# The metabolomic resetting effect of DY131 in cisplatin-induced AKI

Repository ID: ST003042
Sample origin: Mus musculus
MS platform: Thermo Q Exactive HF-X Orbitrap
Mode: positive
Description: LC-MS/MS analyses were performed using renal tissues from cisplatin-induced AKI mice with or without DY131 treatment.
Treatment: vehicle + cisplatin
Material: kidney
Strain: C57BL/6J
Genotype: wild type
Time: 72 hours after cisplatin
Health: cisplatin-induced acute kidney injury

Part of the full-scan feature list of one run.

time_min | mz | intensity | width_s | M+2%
5.30 | 376.0 | 1.0e6 | 4 | -
5.30 | 876.1 | 9.2e5 | 4 | -
5.30 | 751.1 | 7.1e5 | 4 | -
5.31 | 104.1 | 3.6e7 | 4 | -
5.31 | 187.0 | 1.4e6 | 5 | -
5.31 | 113.0 | 1.3e6 | 5 | -
5.31 | 246.0 | 4.9e5 | 7 | -
5.33 | 226.1 | 6.9e5 | 3 | -
5.34 | 120.1 | 1.6e7 | 16 | -
5.36 | 102.1 | 1.9e6 | 21 | -
5.37 | 212.1 | 2.7e6 | 4 | -
5.39 | 118.1 | 1.7e7 | 6 | -
5.39 | 229.2 | 1.0e7 | 5 | -
5.39 | 203.1 | 8.7e5 | 5 | -
5.40 | 276.2 | 1.8e6 | 5 | -
5.42 | 141.1 | 1.6e7 | 5 | -
5.42 | 95.1 | 2.5e6 | 5 | -
5.43 | 241.2 | 1.4e6 | 3 | -
5.45 | 182.1 | 3.2e6 | 6 | -
5.47 | 204.1 | 1.0e8 | 5 | 1
5.47 | 85.0 | 1.7e6 | 5 | -
5.47 | 262.2 | 9.7e5 | 5 | -
5.47 | 144.1 | 4.6e5 | 5 | -
5.50 | 184.1 | 8.4e5 | 5 | -
5.51 | 130.1 | 2.8e6 | 4 | -
5.51 | 188.1 | 1.7e6 | 11 | -
5.53 | 116.1 | 3.5e7 | 4 | -
5.56 | 192.0 | 2.4e6 | 4 | -
5.56 | 156.0 | 5.0e5 | 4 | -
5.57 | 84.9 | 3.4e6 | 6 | -
5.57 | 86.9 | 1.4e6 | 5 | -
5.59 | 182.9 | 5.7e5 | 6 | -
5.60 | 374.8 | 5.1e5 | 6 | -
5.60 | 140.9 | 4.9e5 | 5 | -
5.62 | 136.9 | 8.9e7 | 5 | 16
5.62 | 234.9 | 4.9e7 | 5 | 21
5.62 | 332.9 | 3.9e7 | 5 | 27
5.62 | 528.8 | 8.4e6 | 5 | -
5.62 | 430.9 | 7.7e6 | 5 | -
5.62 | 626.8 | 6.9e6 | 5 | -
5.62 | 628.8 | 3.6e6 | 5 | 20
5.62 | 530.8 | 3.5e6 | 5 | 18
5.62 | 432.9 | 3.0e6 | 5 | -
5.62 | 290.9 | 2.0e6 | 6 | -
5.62 | 724.8 | 1.6e6 | 5 | -
5.62 | 372.8 | 1.6e6 | 6 | -
5.62 | 822.8 | 1.3e6 | 5 | -
5.62 | 336.9 | 1.3e6 | 4 | -
5.62 | 726.8 | 1.1e6 | 5 | -
5.62 | 666.8 | 1.0e6 | 5 | -
5.62 | 764.7 | 9.7e5 | 5 | -
5.62 | 824.8 | 9.0e5 | 5 | -
5.62 | 470.8 | 8.6e5 | 6 | -
5.62 | 920.7 | 7.6e5 | 4 | -
5.62 | 668.8 | 7.2e5 | 5 | -
5.62 | 238.9 | 7.0e5 | 5 | -
5.62 | 862.7 | 6.5e5 | 5 | -
5.62 | 568.8 | 6.5e5 | 5 | -
5.62 | 766.7 | 6.2e5 | 5 | 30
5.62 | 292.9 | 6.2e5 | 6 | -
5.62 | 922.8 | 6.1e5 | 4 | -
5.62 | 864.7 | 5.5e5 | 5 | -
5.62 | 962.7 | 5.4e5 | 5 | -
5.63 | 176.9 | 2.0e7 | 7 | 20
5.63 | 94.9 | 7.3e6 | 9 | -
5.63 | 96.9 | 9.8e5 | 9 | -
5.68 | 102.1 | 1.5e6 | 12 | -
5.70 | 104.1 | 5.4e6 | 6 | -
5.70 | 286.1 | 1.3e6 | 4 | 5
5.71 | 248.1 | 3.0e7 | 5 | 1
5.71 | 147.0 | 4.5e5 | 5 | -
5.73 | 127.0 | 5.3e5 | 6 | -
5.73 | 164.1 | 4.6e5 | 5 | -
5.74 | 218.1 | 8.1e6 | 5 | -
5.74 | 120.1 | 7.8e6 | 20 | -
5.74 | 222.1 | 4.4e5 | 30 | -
5.76 | 204.1 | 4.0e6 | 7 | -
5.79 | 130.1 | 6.7e5 | 28 | -
5.80 | 131.1 | 2.3e6 | 4 | -
5.80 | 181.0 | 1.3e6 | 30 | -
5.80 | 118.1 | 7.2e5 | 28 | -
5.82 | 76.1 | 9.2e5 | 3 | -
5.84 | 230.1 | 1.3e6 | 4 | 4
5.85 | 76.1 | 3.3e6 | 4 | -
5.85 | 151.1 | 3.2e6 | 4 | -
5.87 | 160.2 | 1.3e6 | 4 | -
5.88 | 85.1 | 3.3e6 | 5 | -
5.88 | 146.1 | 6.2e5 | 6 | -
5.90 | 245.1 | 5.8e6 | 4 | 4
5.90 | 184.1 | 1.8e6 | 4 | 19
5.90 | 283.1 | 1.7e6 | 5 | 10
5.90 | 201.1 | 8.8e5 | 4 | -
5.93 | 187.1 | 5.0e5 | 4 | -
5.95 | 126.1 | 6.8e6 | 7 | -
5.95 | 109.1 | 1.8e6 | 7 | -
5.95 | 132.1 | 9.8e5 | 5 | -
5.98 | 292.2 | 1.1e6 | 5 | -
5.99 | 136.1 | 4.2e6 | 17 | -
6.04 | 111.1 | 5.3e5 | 23 | -
6.04 | 344.2 | 4.9e5 | 4 | -
6.06 | 198.1 | 1.0e6 | 5 | -
6.06 | 174.1 | 4.7e5 | 13 | -
6.07 | 110.0 | 2.9e6 | 4 | -
6.07 | 360.2 | 9.9e5 | 4 | -
6.09 | 155.1 | 4.9e5 | 4 | -
6.11 | 260.1 | 1.3e6 | 4 | 4
6.12 | 90.1 | 8.5e6 | 5 | -
6.12 | 247.1 | 1.5e6 | 4 | -
6.12 | 116.1 | 1.0e6 | 5 | -
6.12 | 99.1 | 5.0e5 | 5 | -
6.14 | 265.1 | 5.5e5 | 5 | -
6.15 | 132.1 | 1.7e8 | 4 | 2
6.15 | 263.1 | 7.0e6 | 4 | -
6.15 | 114.1 | 9.5e5 | 8 | -
6.17 | 154.1 | 6.2e7 | 4 | -
6.17 | 176.0 | 3.7e7 | 4 | -
6.17 | 136.0 | 2.3e7 | 4 | -
6.17 | 216.0 | 1.8e6 | 4 | -
6.17 | 170.0 | 1.1e6 | 4 | -
6.17 | 282.0 | 5.9e5 | 5 | -
6.18 | 105.0 | 6.8e7 | 4 | -
6.18 | 258.0 | 4.9e6 | 4 | -
6.18 | 340.0 | 3.3e6 | 4 | -
6.18 | 217.1 | 1.2e6 | 4 | -
6.18 | 422.0 | 1.2e6 | 4 | -
6.18 | 298.0 | 9.7e5 | 4 | -
6.18 | 504.1 | 9.0e5 | 3 | -
6.18 | 145.0 | 4.4e5 | 36 | -
6.20 | 269.0 | 6.3e7 | 4 | 1
6.20 | 187.0 | 5.7e7 | 4 | 1
6.20 | 129.0 | 3.3e7 | 5 | -
6.20 | 146.0 | 1.4e7 | 5 | -
6.20 | 351.0 | 1.2e7 | 4 | -
6.20 | 433.0 | 9.7e6 | 4 | -
6.20 | 293.0 | 8.8e6 | 4 | -
6.20 | 227.0 | 7.7e6 | 5 | -
6.20 | 515.0 | 6.1e6 | 4 | 5
6.20 | 375.0 | 3.9e6 | 4 | -
6.20 | 539.0 | 3.3e6 | 4 | -
6.20 | 597.0 | 2.6e6 | 4 | -
6.20 | 457.0 | 2.6e6 | 4 | -
6.20 | 621.0 | 1.9e6 | 4 | -
6.20 | 679.0 | 1.6e6 | 4 | -
6.20 | 703.0 | 1.3e6 | 4 | -
6.20 | 333.0 | 1.3e6 | 4 | -
6.20 | 562.9 | 9.5e5 | 4 | -
6.20 | 480.9 | 8.5e5 | 4 | -
6.20 | 785.0 | 8.4e5 | 4 | -
6.20 | 644.9 | 7.8e5 | 4 | -
6.20 | 726.9 | 6.7e5 | 4 | -
6.20 | 808.9 | 6.4e5 | 4 | -
6.20 | 497.0 | 6.4e5 | 4 | -
6.20 | 415.0 | 6.3e5 | 4 | -
6.21 | 184.1 | 2.1e7 | 4 | -
6.21 | 250.9 | 2.1e6 | 5 | -
6.21 | 266.1 | 2.0e6 | 4 | -
6.21 | 316.9 | 1.4e6 | 4 | -
6.21 | 398.9 | 1.1e6 | 4 | -
6.21 | 668.9 | 4.7e5 | 4 | -
6.21 | 211.0 | 4.5e5 | 5 | -
6.23 | 234.9 | 9.3e5 | 4 | -
6.23 | 274.9 | 8.6e5 | 4 | -
6.23 | 168.9 | 6.2e5 | 7 | -
6.24 | 162.1 | 1.3e8 | 5 | 1
6.24 | 102.1 | 6.0e5 | 8 | -
6.27 | 118.1 | 1.8e6 | 4 | -
6.27 | 203.1 | 9.5e5 | 4 | -
6.27 | 233.1 | 4.6e5 | 4 | -
6.29 | 132.1 | 1.2e7 | 8 | -
6.29 | 120.1 | 2.5e6 | 11 | -
6.29 | 230.1 | 8.5e5 | 5 | -
6.32 | 144.1 | 3.4e6 | 4 | -
6.32 | 125.1 | 5.8e5 | 7 | -
6.33 | 146.1 | 2.0e6 | 4 | -
6.35 | 136.1 | 3.0e6 | 18 | -
6.35 | 181.0 | 6.9e5 | 33 | -
6.35 | 407.2 | 5.8e5 | 4 | -
6.37 | 129.1 | 4.2e6 | 5 | -
6.37 | 362.2 | 2.3e6 | 4 | -
6.40 | 190.1 | 6.3e5 | 7 | -
6.41 | 117.1 | 1.7e7 | 4 | -
6.41 | 99.1 | 2.3e6 | 4 | -
6.41 | 256.1 | 8.2e5 | 6 | -
6.41 | 176.1 | 5.7e5 | 6 | -
6.43 | 214.1 | 6.7e5 | 8 | -
6.43 | 278.1 | 4.4e5 | 6 | -
6.44 | 90.1 | 3.2e6 | 4 | -
6.44 | 111.1 | 5.1e5 | 27 | -
6.46 | 276.1 | 7.7e5 | 5 | -
6.48 | 241.1 | 3.1e6 | 4 | -
6.48 | 263.1 | 2.3e6 | 4 | -
6.48 | 279.1 | 4.9e5 | 4 | -
6.49 | 229.2 | 6.1e6 | 5 | -
6.49 | 393.2 | 2.4e6 | 4 | -
6.51 | 316.2 | 4.2e6 | 9 | -
6.51 | 406.1 | 7.1e5 | 5 | -
6.52 | 217.1 | 1.2e6 | 5 | -
6.52 | 174.1 | 4.9e5 | 18 | -
6.54 | 314.2 | 3.3e6 | 4 | -
6.55 | 104.1 | 9.8e6 | 4 | -
